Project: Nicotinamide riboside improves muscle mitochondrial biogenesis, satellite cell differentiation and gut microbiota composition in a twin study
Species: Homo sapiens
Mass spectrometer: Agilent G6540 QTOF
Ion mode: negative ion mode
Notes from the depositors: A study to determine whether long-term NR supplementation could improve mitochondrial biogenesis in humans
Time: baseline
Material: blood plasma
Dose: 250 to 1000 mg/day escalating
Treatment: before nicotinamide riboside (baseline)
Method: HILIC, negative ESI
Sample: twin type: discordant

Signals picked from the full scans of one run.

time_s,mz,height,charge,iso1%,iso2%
523,390.992,1.4e3,-,-,-
523,712.996,1.1e3,-,-,-
524,488.993,1.3e3,-,-,-
524,354.992,1.3e3,-,-,-
524,386.994,1.4e3,-,-,-
524,502.994,1.4e3,-,-,-
524,420.994,1.2e3,-,-,-
525,458.986,1.3e3,-,-,-
525,568.995,1.3e3,-,-,-
525,388.998,1.2e3,-,-,-
526,422.995,1.5e3,-,-,-
526,548.994,1.5e3,-,-,-
526,680.997,1.4e3,-,-,-
526,262.993,1.3e3,-,-,-
526,444.992,1.2e3,-,-,-
526,534.994,1.2e3,-,-,-
526,474.994,1.2e3,-,-,-
526,769.003,1.1e3,-,-,-
526,306.990,1.1e3,-,-,-
526,472.996,1.5e3,-,-,-
527,382.995,1.7e3,-,-,-
527,518.994,1.3e3,-,-,-
527,392.989,1.3e3,-,-,-
527,580.997,1.3e3,-,-,-
527,254.989,1.3e3,-,-,-
527,588.997,1.2e3,-,-,-
527,350.992,2.0e3,-,-,-
527,416.998,1.4e3,-,-,-
527,480.993,1.3e3,-,-,-
528,420.994,1.5e3,-,-,-
528,526.997,1.2e3,-,-,-
528,586.996,1.2e3,-,-,-
529,356.993,1.8e3,-,-,-
529,344.985,1.5e3,-,-,-
529,532.995,1.5e3,-,-,-
529,388.993,1.4e3,-,-,-
529,727.001,1.2e3,-,-,-
529,352.989,1.2e3,-,-,-
529,532.995,1.4e3,-,-,-
529,452.998,1.4e3,-,-,-
529,562.996,1.2e3,-,-,-
530,458.991,1.4e3,-,-,-
530,346.994,1.4e3,-,-,-
530,228.992,1.2e3,-,-,-
530,386.991,1.6e3,-,-,-
530,268.989,1.5e3,-,-,-
530,610.996,1.4e3,-,-,-
530,578.997,1.2e3,-,-,-
531,306.998,1.3e3,-,-,-
531,342.990,1.3e3,-,-,-
531,336.989,1.2e3,-,-,-
532,226.981,1.4e3,-,-,-
532,294.985,1.7e3,-,-,-
532,438.993,1.6e3,-,-,-
532,650.998,1.3e3,-,-,-
532,256.985,1.3e3,-,-,-
532,428.992,1.3e3,-,-,-
532,384.991,1.2e3,-,-,-
532,598.998,1.2e3,-,-,-
532,240.992,1.2e3,-,-,-
533,354.987,1.4e3,-,-,-
533,500.991,1.3e3,-,-,-
533,601.000,1.2e3,-,-,-
533,304.992,1.2e3,-,-,-
533,426.993,1.5e3,-,-,-
533,608.994,1.3e3,-,-,-
533,566.994,1.2e3,-,-,-
534,360.994,1.2e3,-,-,-
535,456.993,1.6e3,-,-,-
535,564.995,1.3e3,-,-,-
535,779.006,1.2e3,-,-,-
535,340.999,1.3e3,-,-,-
535,230.990,1.3e3,-,-,-
535,584.995,1.2e3,-,-,-
535,390.990,1.2e3,-,-,-
535,661.002,1.2e3,-,-,-
536,226.993,1.5e3,-,-,-
536,550.994,1.4e3,-,-,-
536,446.992,1.3e3,-,-,-
536,544.995,1.2e3,-,-,-
537,470.990,1.5e3,-,-,-
537,422.992,1.5e3,-,-,-
537,334.990,1.2e3,-,-,-
537,614.998,1.2e3,-,-,-
537,296.993,1.2e3,-,-,-
537,508.992,1.4e3,-,-,-
537,468.995,1.2e3,-,-,-
537,436.987,1.2e3,-,-,-
537,476.994,1.2e3,-,-,-
537,574.995,1.1e3,-,-,-
538,684.998,1.4e3,-,-,-
538,590.997,1.3e3,-,-,-
538,368.987,1.3e3,-,-,-
538,416.991,1.2e3,-,-,-
538,398.991,1.5e3,-,-,-
538,512.997,1.4e3,-,-,-
538,524.999,1.2e3,-,-,-
539,418.992,1.6e3,-,-,-
539,504.996,1.3e3,-,-,-
539,348.993,1.2e3,-,-,-
540,390.997,1.6e3,-,-,-
540,280.986,1.3e3,-,-,-
540,302.988,1.3e3,-,-,-
540,647.000,1.3e3,-,-,-
540,648.997,1.3e3,-,-,-
540,699.001,1.2e3,-,-,-
540,488.994,1.2e3,-,-,-
540,388.989,1.5e3,-,-,-
540,256.989,1.3e3,-,-,-
540,592.995,1.3e3,-,-,-
540,700.999,1.2e3,-,-,-
541,498.997,1.3e3,-,-,-
541,452.995,1.5e3,-,-,-
541,520.993,1.4e3,-,-,-
541,470.995,1.4e3,-,-,-
541,565.001,1.4e3,-,-,-
541,552.994,1.3e3,-,-,-
541,505.000,1.2e3,-,-,-
542,300.993,1.8e3,-,-,-
542,378.996,1.4e3,-,-,-
542,332.998,1.3e3,-,-,-
543,568.991,1.3e3,-,-,-
543,306.996,1.3e3,-,-,-
543,340.995,1.4e3,-,-,-
543,516.998,1.2e3,-,-,-
544,458.989,1.4e3,-,-,-
544,274.988,1.3e3,-,-,-
544,728.998,1.2e3,-,-,-
544,612.997,1.2e3,-,-,-
544,318.984,1.6e3,-,-,-
544,429.001,1.2e3,-,-,-
545,522.997,1.4e3,-,-,-
546,466.994,1.5e3,-,-,-
546,344.993,1.2e3,-,-,-
546,562.995,1.2e3,-,-,-
546,292.988,1.2e3,-,-,-
547,436.992,1.5e3,-,-,-
547,520.996,1.3e3,-,-,-
548,338.993,1.6e3,-,-,-
548,290.995,1.2e3,-,-,-
548,306.995,1.4e3,-,-,-
548,318.987,1.3e3,-,-,-
548,452.991,1.2e3,-,-,-
549,482.995,1.6e3,-,-,-
549,368.991,1.4e3,-,-,-
549,322.993,1.4e3,-,-,-
549,494.996,1.3e3,-,-,-
549,384.989,1.2e3,-,-,-
549,492.995,1.2e3,-,-,-
549,534.995,1.2e3,-,-,-
549,372.992,1.4e3,-,-,-
549,258.998,1.3e3,-,-,-
549,524.991,1.2e3,-,-,-
549,316.988,1.2e3,-,-,-
550,350.992,1.7e3,-,-,-
550,518.995,1.5e3,-,-,-
550,538.994,1.3e3,-,-,-
550,394.992,1.2e3,-,-,-
551,422.996,1.5e3,-,-,-
551,390.990,1.3e3,-,-,-
551,378.999,1.2e3,-,-,-
551,572.994,1.2e3,-,-,-
551,712.995,1.1e3,-,-,-
551,400.991,1.7e3,-,-,-
552,374.990,1.9e3,-,-,-
552,711.001,1.2e3,-,-,-
552,302.988,1.2e3,-,-,-
552,344.987,1.6e3,-,-,-
553,296.997,1.6e3,-,-,-
553,341.001,1.4e3,-,-,-
553,709.001,1.3e3,-,-,-
553,452.995,1.3e3,-,-,-
553,410.991,1.2e3,-,-,-
554,318.986,1.7e3,-,-,-
554,663.001,1.2e3,-,-,-
554,496.995,1.3e3,-,-,-
554,624.997,1.3e3,-,-,-
554,262.992,1.2e3,-,-,-
554,584.994,1.2e3,-,-,-
554,526.995,1.2e3,-,-,-
555,618.999,1.3e3,-,-,-
555,680.998,1.3e3,-,-,-
555,332.997,1.2e3,-,-,-
555,506.994,1.3e3,-,-,-
555,560.995,1.2e3,-,-,-
555,464.996,1.2e3,-,-,-
555,380.997,1.2e3,-,-,-
555,280.985,1.2e3,-,-,-
555,524.994,1.2e3,-,-,-
556,434.996,1.4e3,-,-,-
556,550.992,1.2e3,-,-,-
556,616.996,1.2e3,-,-,-
557,516.993,1.6e3,-,-,-
557,490.993,1.6e3,-,-,-
557,488.994,1.4e3,-,-,-
557,424.990,1.4e3,-,-,-
557,572.993,1.2e3,-,-,-
557,324.992,1.8e3,-,-,-
557,268.990,1.6e3,-,-,-
557,448.996,1.4e3,-,-,-
557,412.988,1.2e3,-,-,-
558,410.993,1.3e3,-,-,-
558,430.992,1.3e3,-,-,-
558,226.986,1.3e3,-,-,-
558,342.987,1.2e3,-,-,-
558,672.998,1.2e3,-,-,-
558,416.997,1.2e3,-,-,-
559,456.995,1.5e3,-,-,-
559,546.999,1.3e3,-,-,-
559,716.999,1.2e3,-,-,-
559,368.985,1.7e3,-,-,-
560,392.985,1.5e3,-,-,-
560,402.993,1.3e3,-,-,-
560,550.996,1.5e3,-,-,-
560,386.991,1.4e3,-,-,-
560,259.000,1.4e3,-,-,-
560,468.993,1.4e3,-,-,-
560,388.994,1.4e3,-,-,-
560,256.987,1.2e3,-,-,-
560,440.990,1.2e3,-,-,-
561,596.997,1.4e3,-,-,-
561,598.995,1.3e3,-,-,-
562,566.993,1.5e3,-,-,-
562,544.998,1.1e3,-,-,-
563,590.995,1.2e3,-,-,-
563,484.994,1.3e3,-,-,-
563,378.994,1.2e3,-,-,-
564,750.999,1.3e3,-,-,-
564,486.994,1.2e3,-,-,-
565,262.994,1.3e3,-,-,-
566,434.996,1.4e3,-,-,-
566,356.988,1.7e3,-,-,-
566,542.993,1.2e3,-,-,-
566,492.993,1.2e3,-,-,-
567,394.995,1.6e3,-,-,-
567,340.995,1.2e3,-,-,-
567,296.993,1.1e3,-,-,-
568,336.992,1.7e3,-,-,-
568,572.999,1.5e3,-,-,-
568,456.989,1.3e3,-,-,-
568,316.993,1.3e3,-,-,-
568,466.994,1.2e3,-,-,-
568,460.995,1.2e3,-,-,-
568,586.997,1.5e3,-,-,-
568,476.992,1.3e3,-,-,-
568,360.990,1.3e3,-,-,-
568,452.992,1.3e3,-,-,-
568,388.989,1.3e3,-,-,-
568,512.996,1.2e3,-,-,-
568,334.990,1.1e3,-,-,-
569,450.992,1.7e3,-,-,-
569,494.992,1.4e3,-,-,-
569,600.994,1.3e3,-,-,-
569,534.994,1.2e3,-,-,-
570,430.995,1.4e3,-,-,-
570,556.990,1.2e3,-,-,-
570,418.991,1.4e3,-,-,-
570,566.996,1.3e3,-,-,-
570,570.997,1.2e3,-,-,-
570,614.995,1.2e3,-,-,-
571,598.995,1.3e3,-,-,-
571,747.001,1.2e3,-,-,-
571,572.991,1.2e3,-,-,-
571,500.993,1.4e3,-,-,-
571,464.999,1.2e3,-,-,-
572,384.993,1.9e3,-,-,-
572,422.991,1.8e3,-,-,-
572,286.992,1.2e3,-,-,-
572,646.998,1.2e3,-,-,-
573,382.992,1.2e3,-,-,-
573,616.994,1.2e3,-,-,-
573,368.991,1.5e3,-,-,-
573,300.995,1.4e3,-,-,-
573,436.996,1.4e3,-,-,-
573,352.989,1.3e3,-,-,-
573,340.992,1.2e3,-,-,-
573,346.997,1.2e3,-,-,-
573,528.995,1.2e3,-,-,-
573,266.989,1.2e3,-,-,-
573,510.990,1.2e3,-,-,-
574,539.001,1.2e3,-,-,-
574,634.996,1.2e3,-,-,-
575,434.992,1.4e3,-,-,-
575,438.997,1.4e3,-,-,-
575,372.994,1.4e3,-,-,-
575,342.986,1.3e3,-,-,-
575,682.999,1.2e3,-,-,-
576,488.992,1.4e3,-,-,-
576,498.991,1.4e3,-,-,-
576,280.989,1.2e3,-,-,-
576,662.999,1.2e3,-,-,-
576,94.995,1.1e3,-,-,-
577,404.995,1.4e3,-,-,-
577,296.997,1.2e3,-,-,-
577,294.984,1.7e3,-,-,-
577,556.993,1.3e3,-,-,-
577,382.999,1.2e3,-,-,-
577,312.991,1.2e3,-,-,-
578,466.994,1.6e3,-,-,-
578,388.993,1.3e3,-,-,-
578,450.998,1.2e3,-,-,-
578,552.990,1.2e3,-,-,-
578,765.008,1.2e3,-,-,-
579,318.986,1.5e3,-,-,-
579,322.994,1.3e3,-,-,-
579,602.997,1.2e3,-,-,-
579,564.996,1.2e3,-,-,-
579,464.993,1.2e3,-,-,-
580,302.989,1.3e3,-,-,-
580,410.994,1.3e3,-,-,-
581,338.994,1.9e3,-,-,-
581,452.995,1.5e3,-,-,-
581,424.995,1.4e3,-,-,-
581,568.997,1.2e3,-,-,-
581,370.992,1.2e3,-,-,-
582,376.987,1.5e3,-,-,-
582,390.996,1.2e3,-,-,-
582,482.996,1.4e3,-,-,-
582,342.990,1.2e3,-,-,-
582,258.999,1.2e3,-,-,-
583,286.996,1.2e3,-,-,-
583,692.994,1.2e3,-,-,-
583,494.988,1.2e3,-,-,-
584,440.995,1.8e3,-,-,-
584,344.989,1.6e3,-,-,-
584,488.994,1.4e3,-,-,-
584,334.979,1.2e3,-,-,-
584,274.994,1.2e3,-,-,-
584,394.988,1.2e3,-,-,-
584,402.994,1.2e3,-,-,-
585,356.994,1.8e3,-,-,-
585,580.996,1.5e3,-,-,-
585,334.997,1.2e3,-,-,-
585,462.993,1.2e3,-,-,-
585,386.990,1.5e3,-,-,-
586,318.986,1.7e3,-,-,-
586,180.974,1.5e3,-,-,-
586,536.997,1.4e3,-,-,-
586,566.998,1.2e3,-,-,-
586,352.988,1.2e3,-,-,-
587,554.996,1.6e3,-,-,-
587,490.995,1.4e3,-,-,-
587,376.992,1.3e3,-,-,-
587,392.987,1.2e3,-,-,-
587,416.997,1.8e3,-,-,-
587,614.994,1.3e3,-,-,-
587,578.996,1.2e3,-,-,-
587,348.995,1.1e3,-,-,-
588,522.989,1.3e3,-,-,-
588,586.996,1.2e3,-,-,-
588,316.990,1.5e3,-,-,-
588,296.998,1.2e3,-,-,-
588,576.998,1.2e3,-,-,-
589,438.991,1.5e3,-,-,-
589,368.992,1.4e3,-,-,-
590,470.993,1.4e3,-,-,-
590,476.992,1.4e3,-,-,-
590,372.996,1.3e3,-,-,-
590,226.979,1.3e3,-,-,-
590,544.992,1.3e3,-,-,-
590,594.998,1.3e3,-,-,-
590,508.992,1.2e3,-,-,-
591,432.994,1.5e3,-,-,-
591,250.996,1.3e3,-,-,-
591,446.993,1.2e3,-,-,-
591,654.998,1.2e3,-,-,-
592,582.995,1.3e3,-,-,-
592,518.992,1.2e3,-,-,-
592,386.994,1.2e3,-,-,-
592,370.997,1.2e3,-,-,-
593,400.996,1.5e3,-,-,-
593,418.991,1.4e3,-,-,-
593,797.002,1.2e3,-,-,-
593,448.995,1.3e3,-,-,-
593,474.993,1.2e3,-,-,-
594,376.987,1.7e3,-,-,-
594,550.999,1.4e3,-,-,-
594,695.002,1.2e3,-,-,-
594,415.000,1.2e3,-,-,-
594,340.996,1.2e3,-,-,-
595,334.989,1.3e3,-,-,-
595,492.994,1.3e3,-,-,-
595,530.998,1.3e3,-,-,-
595,478.994,1.3e3,-,-,-
595,322.993,1.1e3,-,-,-
596,322.989,1.3e3,-,-,-
596,480.993,1.3e3,-,-,-
596,316.987,1.2e3,-,-,-
596,616.997,1.1e3,-,-,-
597,280.985,1.3e3,-,-,-
598,592.996,1.4e3,-,-,-
598,398.991,1.3e3,-,-,-
598,600.991,1.2e3,-,-,-
598,226.991,1.6e3,-,-,-
598,332.996,1.6e3,-,-,-
598,406.993,1.6e3,-,-,-
598,418.995,1.3e3,-,-,-
598,380.992,1.2e3,-,-,-
599,448.993,1.7e3,-,-,-
599,530.992,1.4e3,-,-,-
